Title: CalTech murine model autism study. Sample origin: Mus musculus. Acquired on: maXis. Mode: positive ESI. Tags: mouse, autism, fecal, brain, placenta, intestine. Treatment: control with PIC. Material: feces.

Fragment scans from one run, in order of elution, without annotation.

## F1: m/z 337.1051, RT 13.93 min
m/z: 337.106 295.188 335.259 256.268 335.160 209.107 249.110 319.281 121.100 183.120
Intensity: 999 221 166 147 120 110 110 110 106 101

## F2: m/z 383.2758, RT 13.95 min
m/z: 383.271 338.344 381.188 151.035 217.054 200.099 317.025 337.223 345.278 366.276
Intensity: 999 149 121 101 94 83 80 76 76 76

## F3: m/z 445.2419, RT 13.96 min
m/z: 445.238 443.289 443.329 399.240 115.968 204.147 289.288 427.359 258.078 189.006
Intensity: 999 186 156 93 67 67 65 60 58 56

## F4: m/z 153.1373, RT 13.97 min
m/z: 153.137 134.057
Intensity: 999 108

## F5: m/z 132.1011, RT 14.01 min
m/z: 132.098 121.964 88.003 109.015 115.965 101.012 86.095 111.019 118.023 123.964
Intensity: 999 769 357 327 303 194 157 145 145 139

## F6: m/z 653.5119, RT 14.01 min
m/z: 653.513 651.488 650.442 651.882 617.504 633.515 283.028 649.660 239.225 222.119
Intensity: 999 67 61 31 30 30 28 28 27 26

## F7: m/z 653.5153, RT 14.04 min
m/z: 653.513 651.498 650.463 651.935 200.117 635.538 276.185 632.479 81.028 636.579
Intensity: 999 34 25 21 20 19 17 17 15 15

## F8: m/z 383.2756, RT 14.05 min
m/z: 383.273 325.196 381.185 156.141 203.121 340.335 215.022 145.098 338.351 341.196
Intensity: 999 135 125 63 58 55 53 50 50 45

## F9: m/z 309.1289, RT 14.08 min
m/z: 309.131 140.906 140.958 152.105 147.118 307.181 134.999 307.118 153.938 174.919
Intensity: 999 97 84 84 78 78 74 71 68 61

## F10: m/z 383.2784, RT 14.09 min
m/z: 383.279 277.224 338.336 203.134 125.045 167.082 252.234 87.045 381.297 369.263
Intensity: 999 161 143 134 130 130 130 125 125 112

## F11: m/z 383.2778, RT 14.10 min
m/z: 338.345 381.175 325.129 341.970 367.346 151.036 213.061 111.076 180.095 123.105
Intensity: 999 923 871 820 743 717 717 692 666 615

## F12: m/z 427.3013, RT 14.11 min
m/z: 427.306 165.083 219.094 285.105 135.109 425.213 384.400 191.106 203.136 205.121
Intensity: 999 157 105 105 101 101 91 84 84 84

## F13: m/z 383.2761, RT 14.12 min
m/z: 383.274 87.042 379.186 80.946 282.814 326.981 212.043 293.016 199.036 339.320
Intensity: 999 248 160 134 118 113 101 97 92 84

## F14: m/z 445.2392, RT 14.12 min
m/z: 445.241 443.295 399.232 443.328 205.113 215.149 389.242 96.086 171.115 116.972
Intensity: 999 163 159 88 54 53 47 40 35 34

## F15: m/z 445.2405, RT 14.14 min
m/z: 445.241 443.329 399.226 443.312 400.227 443.264 361.310 423.731 81.070 231.141
Intensity: 999 78 69 69 64 64 61 57 49 44

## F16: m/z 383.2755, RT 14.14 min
m/z: 383.279 338.340 300.967 216.925 155.015 179.099 149.137 109.098 337.193 341.179
Intensity: 999 161 118 89 82 79 76 72 72 72

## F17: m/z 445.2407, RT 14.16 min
m/z: 445.235 443.335 161.094 342.378 367.180 201.081 119.953 399.232 139.076 223.090
Intensity: 999 212 83 81 78 71 63 61 53 53

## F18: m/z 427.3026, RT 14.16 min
m/z: 427.302 165.093 377.149 200.181 202.151 301.006 413.213 388.111 382.195 424.460
Intensity: 999 296 98 95 89 80 80 77 71 71

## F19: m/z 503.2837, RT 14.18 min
m/z: 503.284 501.488 500.479 457.267 501.330 97.103 326.876 293.208 444.346 500.662
Intensity: 999 160 151 96 70 61 60 55 53 53

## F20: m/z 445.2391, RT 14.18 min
m/z: 445.239 443.325 341.179 119.083 121.106 399.260 346.076 400.231 246.968 250.857
Intensity: 999 316 77 71 67 63 57 54 52 52

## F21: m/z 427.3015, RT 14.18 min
m/z: 427.304 376.932 425.384 175.106 205.126 81.071 425.190 258.889 273.150 331.263
Intensity: 999 90 77 74 66 63 63 61 61 61

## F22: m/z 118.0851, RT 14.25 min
m/z: 118.086 116.970 116.943
Intensity: 999 149 100

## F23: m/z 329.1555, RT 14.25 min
m/z: 329.155 327.152 213.009 158.968 205.886 240.875 284.146 235.899 286.926 288.158
Intensity: 999 144 117 113 113 109 101 93 86 82

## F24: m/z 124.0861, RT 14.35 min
m/z: 124.086 83.061
Intensity: 999 20

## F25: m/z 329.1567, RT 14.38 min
m/z: 329.156 281.895 241.876 310.308 177.981 232.825 228.892 283.138 212.875 292.757
Intensity: 999 160 123 112 89 86 82 82 78 78

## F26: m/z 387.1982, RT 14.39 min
m/z: 387.199 385.254 385.290 365.252 283.123 113.062 364.753 361.984 82.946 341.189
Intensity: 999 366 188 112 87 85 77 62 58 58

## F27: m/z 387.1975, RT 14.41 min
m/z: 387.199 385.255 385.285 169.078 341.184 241.124 319.012 320.113 135.963 124.090
Intensity: 999 127 127 85 79 70 66 66 61 59

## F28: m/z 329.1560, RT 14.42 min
m/z: 329.157 284.158 281.904 263.882 284.972 248.851 257.237 240.885 327.164 327.249
Intensity: 999 242 168 139 115 106 102 98 98 90

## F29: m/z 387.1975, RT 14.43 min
m/z: 387.201 385.251 384.736 107.040 184.885 244.872 341.193 179.171 345.181 209.104
Intensity: 999 298 90 84 76 76 76 67 67 57

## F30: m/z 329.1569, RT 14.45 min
m/z: 329.156 80.949 135.000 272.125 91.058 196.869 213.876 260.960 219.878 247.880
Intensity: 999 174 121 111 98 88 88 85 82 82

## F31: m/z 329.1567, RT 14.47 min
m/z: 329.158 103.081 255.238 240.763 238.045 327.173 176.076 281.887 253.905 279.899
Intensity: 999 241 136 127 118 118 105 105 96 96

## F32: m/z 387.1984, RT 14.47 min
m/z: 387.195 385.251 385.213 172.066 303.300 218.927 240.238 341.196 343.185 349.371
Intensity: 999 537 121 76 69 59 57 54 52 52

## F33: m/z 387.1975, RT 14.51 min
m/z: 387.198 385.255 385.290 218.917 385.189 262.746 181.035 268.082 241.066 80.949
Intensity: 999 382 136 120 100 87 63 59 51 49

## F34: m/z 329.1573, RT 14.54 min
m/z: 329.157 158.961 283.158 313.280 187.006 135.003 286.983 327.199 90.977 229.894
Intensity: 999 252 137 119 112 87 87 87 76 76

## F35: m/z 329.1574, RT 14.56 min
m/z: 329.157 281.903 90.974 287.004 327.260 211.887 237.226 240.872 217.082 327.112
Intensity: 999 246 193 188 166 161 148 139 125 116

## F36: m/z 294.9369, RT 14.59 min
m/z: 158.962 90.976 226.950 293.009 82.943 151.105 227.254 256.896 277.214 221.114
Intensity: 999 691 444 107 97 90 82 82 82 75

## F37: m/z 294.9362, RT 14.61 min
m/z: 226.951 158.964 90.976 179.066 198.187 293.137 165.164 248.197 147.119 237.257
Intensity: 999 916 487 117 117 117 112 108 96 96

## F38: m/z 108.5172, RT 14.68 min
m/z: 98.013 97.009 106.015 98.950 88.003 96.010 107.014
Intensity: 999 943 411 377 355 311 289

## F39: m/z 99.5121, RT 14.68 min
m/z: 97.010 88.005 98.007 78.997 89.002 78.037
Intensity: 999 204 82 65 56 29

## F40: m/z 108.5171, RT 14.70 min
m/z: 98.013 97.012 100.014 87.000 96.012 106.015 88.001 97.948 97.080 86.008
Intensity: 999 185 145 98 98 94 89 76 69 65

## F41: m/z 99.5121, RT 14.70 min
m/z: 97.009 98.007 88.004 89.001 87.006 92.951 78.999 83.995 97.081
Intensity: 999 363 267 83 67 33 27 25 25

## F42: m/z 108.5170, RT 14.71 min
m/z: 87.004 98.013 96.011 97.009 95.013 104.016 88.007 84.001 106.002 89.907
Intensity: 999 850 380 154 120 81 78 71 71 51

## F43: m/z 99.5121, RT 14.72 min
m/z: 97.009 88.005 98.008 96.009 87.003 97.029 88.999 90.950 82.996 92.948
Intensity: 999 442 260 190 122 85 33 30 27 26

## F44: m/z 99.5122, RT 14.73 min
m/z: 97.009 96.008 88.004 87.002 98.006 88.023 97.027 90.009 89.002 79.017
Intensity: 999 591 501 443 311 155 144 70 47 43

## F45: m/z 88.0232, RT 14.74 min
m/z: 77.976 86.358 86.452
Intensity: 999 695 651

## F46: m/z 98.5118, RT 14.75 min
m/z: 87.005 96.009 97.009 88.004 87.070 86.006 90.946 78.998
Intensity: 999 990 308 190 97 76 76 58

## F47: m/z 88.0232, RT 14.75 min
m/z: 86.008 77.997
Intensity: 999 969

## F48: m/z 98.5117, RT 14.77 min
m/z: 87.005 96.009 97.008 90.947 88.022 95.010 93.045 85.933 87.059 88.005
Intensity: 999 834 283 151 77 70 66 63 59 46

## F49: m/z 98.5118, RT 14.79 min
m/z: 87.005 96.009 95.011 88.002 90.947 88.024 88.952 89.006 97.005 92.996
Intensity: 999 710 92 77 77 52 48 37 35 22

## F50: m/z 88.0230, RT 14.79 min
m/z: 76.513 86.005 88.020
Intensity: 999 852 852

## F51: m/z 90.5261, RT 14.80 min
m/z: 87.003 88.022 88.004 79.020
Intensity: 999 454 202 164

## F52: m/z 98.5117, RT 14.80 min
m/z: 96.008 87.004 97.011 86.005 95.011 79.000 88.024 77.995 92.952 96.105
Intensity: 999 502 221 65 49 42 40 39 35 35

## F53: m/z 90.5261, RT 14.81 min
m/z: 87.003 88.024 77.997 88.046 77.943 79.022 89.025 88.002 82.013
Intensity: 999 150 87 47 34 34 31 29 20

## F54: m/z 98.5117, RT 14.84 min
m/z: 96.008 87.004 86.007 78.000 95.007 97.007 82.997 90.946 85.113 88.007
Intensity: 999 882 83 83 48 40 38 30 19 18

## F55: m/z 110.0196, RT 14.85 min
m/z: 87.004 96.009 99.013 98.014 110.019 105.015 77.999 95.011 97.009 86.007
Intensity: 999 769 382 115 84 72 71 63 53 45

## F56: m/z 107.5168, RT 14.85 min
m/z: 95.010 86.008 98.013 96.009 87.002 93.018 101.986 88.952
Intensity: 999 722 688 567 472 263 169 155

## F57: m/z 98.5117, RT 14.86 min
m/z: 96.009 87.004 90.948 77.999 97.007 86.006 95.011 94.997 88.950 93.975
Intensity: 999 846 108 93 58 57 33 18 15 14

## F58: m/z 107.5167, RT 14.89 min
m/z: 86.007 87.006 95.011 97.006 96.010 98.013 89.963 77.997 97.031
Intensity: 999 571 220 154 102 95 91 84 84

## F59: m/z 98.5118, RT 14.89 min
m/z: 96.009 87.004 95.012 77.998 90.947 86.005 97.009 86.937 89.962 90.007
Intensity: 999 673 59 42 40 37 30 18 14 14

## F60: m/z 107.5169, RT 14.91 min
m/z: 86.007 87.003 96.009 95.012 90.903 76.999 99.015 97.014 98.021 93.020
Intensity: 999 637 418 370 280 194 125 103 103 86

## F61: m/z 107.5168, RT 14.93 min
m/z: 95.010 86.006 87.002 96.004 97.952 85.008 81.998 93.021 104.016 98.011
Intensity: 999 903 334 231 199 143 131 131 119 96

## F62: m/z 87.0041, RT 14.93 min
m/z: 87.002 85.008 77.005
Intensity: 999 539 420

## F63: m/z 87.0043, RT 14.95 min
m/z: 87.004 77.005 84.960
Intensity: 999 48 20

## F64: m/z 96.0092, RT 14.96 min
m/z: 87.004 96.010 86.006 87.114 77.996 88.929 81.932 88.951 90.948 87.091
Intensity: 999 728 102 48 42 42 35 34 33 23

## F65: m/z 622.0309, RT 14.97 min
m/z: 622.028 247.930 329.953 331.954 125.991 413.979 391.974 271.926 287.949 245.943
Intensity: 999 126 87 76 72 66 50 42 40 39

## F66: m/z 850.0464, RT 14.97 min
m/z: 850.045 807.999 675.979 808.995 563.969 543.965 451.953 655.973 175.984 411.939
Intensity: 999 942 253 154 137 102 99 87 85 65

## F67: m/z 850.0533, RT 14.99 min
m/z: 850.043 807.998 675.978 808.999 319.935 563.962 175.986 431.945 245.936 236.963
Intensity: 999 842 233 203 93 75 73 66 59 55

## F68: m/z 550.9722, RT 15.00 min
m/z: 538.499 526.990 539.005 115.960 133.965 539.507 113.965 537.005 525.995 350.963
Intensity: 999 938 376 173 146 119 114 110 107 91

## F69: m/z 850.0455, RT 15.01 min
m/z: 808.001 850.044 675.973 563.960 319.932 339.945 809.010 245.937 543.965 299.933
Intensity: 999 893 231 124 123 115 106 103 103 95
